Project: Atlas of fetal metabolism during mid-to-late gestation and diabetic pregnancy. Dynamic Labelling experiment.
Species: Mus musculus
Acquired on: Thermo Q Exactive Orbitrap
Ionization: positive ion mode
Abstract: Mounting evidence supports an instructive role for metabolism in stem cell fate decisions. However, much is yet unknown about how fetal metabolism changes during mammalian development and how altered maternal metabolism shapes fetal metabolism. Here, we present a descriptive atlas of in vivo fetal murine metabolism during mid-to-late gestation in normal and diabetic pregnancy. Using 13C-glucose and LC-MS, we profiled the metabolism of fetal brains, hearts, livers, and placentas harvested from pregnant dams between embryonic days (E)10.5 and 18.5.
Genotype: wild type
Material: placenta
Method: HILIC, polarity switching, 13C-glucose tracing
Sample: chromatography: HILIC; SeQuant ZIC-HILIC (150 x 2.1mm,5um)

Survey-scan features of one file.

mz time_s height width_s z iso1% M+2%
484.1147 591 9.0e4 13 - - -
130.0496 591 8.7e4 20 - - -
556.1358 594 1.1e5 13 1 25 -
88.0760 594 1.0e5 148 - - -
118.0861 598 3.7e5 41 - - -
142.9382 598 1.6e5 23 - - -
164.9200 598 1.5e5 30 - - -
175.1436 601 6.9e5 17 1 8 -
164.9296 608 8.7e4 34 - - -
128.9532 611 2.6e5 41 - - -
444.0297 622 3.6e5 21 1 11 4
606.0820 622 1.6e5 17 1 30 17
215.0154 639 1.1e6 16 1 25 21
236.9972 639 2.4e5 16 1 22 20
114.0913 639 1.4e5 98 - - -
118.0861 649 3.4e5 92 - - -
126.1023 649 1.5e5 23 1 6 -
128.9532 652 2.9e5 17 - - -
203.1497 662 1.4e6 20 1 9 -
88.0760 665 9.3e4 14 - - -
191.1384 679 1.9e5 17 1 8 -
116.0705 682 2.7e5 27 1 6 -
133.0968 682 2.1e5 27 1 6 1
298.1861 689 1.5e5 21 1 12 -
88.0760 693 9.6e4 38 - - -
189.1591 706 2.8e6 18 1 10 -
128.9532 706 3.6e5 113 - - -
114.0913 706 1.9e5 89 - - -
131.1176 706 1.2e5 21 1 8 12
88.0760 724 9.6e4 17 - - -
325.1591 731 1.1e5 24 1 12 -
144.1015 731 1.0e5 24 1 7 -
118.0861 734 2.5e5 24 - - -
189.1340 734 2.3e5 20 1 7 -
88.0760 734 9.5e4 24 - - -
161.1280 737 1.5e6 20 1 8 -
130.0860 737 2.0e5 20 1 7 -
322.0755 761 3.1e5 14 1 15 7
344.0573 761 2.4e5 14 1 16 -
88.0760 768 1.0e5 30 - - -
169.0942 771 8.3e5 10 1 8 1
84.0811 771 5.9e5 10 1 6 -
148.1156 771 4.3e5 10 1 10 -
118.0861 771 2.4e5 40 - - -
112.0869 771 1.4e5 77 1 7 -
231.0683 775 9.2e4 33 1 7 -
147.1123 778 9.3e6 20 1 7 -
130.0860 778 5.5e6 20 1 7 -
191.0761 778 7.0e5 23 1 7 -
358.1991 778 4.1e5 20 1 14 4
129.1020 778 2.6e5 17 1 7 -
359.1626 778 2.1e5 20 1 14 -
527.2496 778 1.2e5 16 1 24 -
79.0216 791 1.4e5 381 - - -
118.0861 801 2.1e5 17 - - -
88.0760 805 9.9e4 27 - - -
175.1183 811 1.4e7 23 1 8 -
104.1070 811 1.6e6 10 - - -
118.0861 811 2.1e5 57 - - -
158.0919 811 1.9e5 23 1 6 -
386.2049 811 1.1e5 20 1 17 -
176.1158 815 2.2e5 23 1 6 -
197.1002 815 1.6e5 20 1 8 -
116.0704 815 1.4e5 23 1 5 -
219.0819 815 1.0e5 20 1 8 -
130.0971 815 9.7e4 26 1 6 -
79.0216 825 1.4e5 23 - - -
112.1121 828 1.2e6 280 - - -
88.0760 828 1.1e5 57 - - -
104.1070 831 1.7e7 20 1 0 -
105.1103 831 9.3e5 26 1 2 -
104.1099 834 9.9e4 23 - - -
128.9532 838 3.4e5 100 - - -
246.1802 864 7.7e5 24 1 12 -
114.0913 868 1.4e5 164 - - -
189.1340 871 3.8e6 23 1 8 -
118.0862 895 1.8e5 68 - - -
88.0760 895 9.5e4 20 - - -
88.0760 915 1.0e5 34 - - -
114.0913 939 1.3e5 66 - - -
160.0752 959 1.8e5 70 1 11 -
128.9532 972 2.3e5 37 - - -
79.0216 982 1.5e5 191 - - -
118.0862 996 1.7e5 30 - - -
114.0913 1012 1.3e5 33 - - -
88.0760 1012 9.8e4 37 - - -
118.0862 1032 1.7e5 20 - - -
88.0760 1036 1.0e5 40 - - -
79.0216 1039 1.6e5 134 - - -
114.0913 1055 1.2e5 16 - - -
118.0862 1059 1.8e5 29 - - -
114.0913 1081 1.3e5 33 - - -
88.0760 1085 1.0e5 59 - - -
137.0706 1098 4.7e5 33 1 8 -
118.0862 1098 1.7e5 42 - - -
128.9533 1127 1.4e5 49 - - -
118.0862 1150 1.7e5 23 - - -
114.0913 1176 1.3e5 102 - - -
118.0862 1200 1.7e5 49 - - -
88.0760 1200 1.0e5 40 - - -
119.0395 1200 9.3e4 66 - - -
143.0392 1203 3.0e5 441 - - -
88.0760 1209 9.7e4 13 - - -
120.0234 1226 1.8e5 420 - - -
104.0707 1226 1.1e5 252 - - -
88.0760 1229 9.6e4 29 - - -
118.0861 1232 1.7e5 62 - - -
114.0913 1232 1.2e5 52 - - -
79.0216 1255 1.6e5 121 - - -
88.0760 1265 1.0e5 36 - - -
118.0861 1300 1.7e5 33 - - -
250.0500 1300 1.2e5 481 - - -
88.0760 1300 9.9e4 42 - - -
194.0840 1307 3.1e5 415 - - -
114.0913 1313 1.2e5 52 - - -
79.0216 1317 1.6e5 52 - - -
128.9532 1323 1.5e5 23 - - -
118.0861 1327 1.5e5 13 - - -
114.0913 1333 1.2e5 66 - - -
128.9532 1336 1.9e5 13 - - -
119.0394 1336 1.0e5 157 - - -
239.1381 1340 1.4e5 532 - - -
79.0216 1350 1.6e5 23 1 3 -
79.0216 1373 1.6e5 102 - - -
234.0762 1379 9.6e5 295 1 7 4
171.1122 1379 2.4e5 93 - - -
405.1976 1379 1.7e5 16 1 21 -
212.0322 1379 1.3e5 26 1 5 -
276.1946 1382 1.3e6 13 1 18 -
149.0228 1382 6.1e5 16 1 9 -
172.1326 1382 3.1e5 16 1 10 -
316.1868 1382 2.8e5 13 - - -
290.2675 1382 2.3e5 13 - - -
230.2469 1382 2.3e5 10 1 13 -
275.2569 1382 1.2e5 10 - - -
365.2054 1382 1.1e5 16 1 22 -
383.2158 1382 1.1e5 16 1 21 -
140.9710 1382 9.7e4 33 - - -
234.1842 1382 9.3e4 13 - - -
228.1949 1386 2.8e5 13 1 14 -
258.2781 1386 2.3e5 13 1 17 -
313.1419 1386 2.0e5 13 1 21 -
109.1012 1386 1.8e5 16 1 9 -
205.0852 1386 1.6e5 13 1 11 -
114.0912 1386 1.5e5 23 - - -
155.1061 1386 1.3e5 16 1 9 -
91.0545 1386 1.1e5 13 - - -
237.1951 1386 9.2e4 17 1 16 -
338.3401 1389 8.3e5 13 1 22 2
279.0921 1389 8.1e5 13 1 19 -
256.2624 1389 1.8e5 13 1 14 -
88.0759 1392 1.3e5 168 - - -
202.1795 1399 1.6e5 37 1 12 -
663.4510 1399 1.3e5 24 1 47 12
118.0861 1406 1.4e5 60 - - -
118.0861 1420 1.4e5 14 - - -
118.0861 1448 1.5e5 28 - - -
118.0861 1462 1.5e5 24 - - -
171.1121 1475 1.5e5 21 - - -
118.0861 1486 1.4e5 21 - - -
113.1154 1499 3.4e5 14 - - -
118.0861 1506 1.5e5 31 - - -
171.1121 1510 1.7e5 28 - - -
79.0216 1510 1.2e5 59 - - -
113.1154 1520 3.3e5 17 - - -
114.0912 1538 1.4e5 176 - - -
118.0861 1548 1.4e5 24 - - -
149.0228 1555 1.3e5 28 - - -
118.0861 1575 1.5e5 34 - - -
114.0912 1599 1.4e5 31 - - -
171.1122 1620 2.0e5 127 - - -
114.0912 1620 1.4e5 31 - - -
128.9483 1640 1.0e5 95 - - -
88.0760 1640 9.5e4 51 - - -
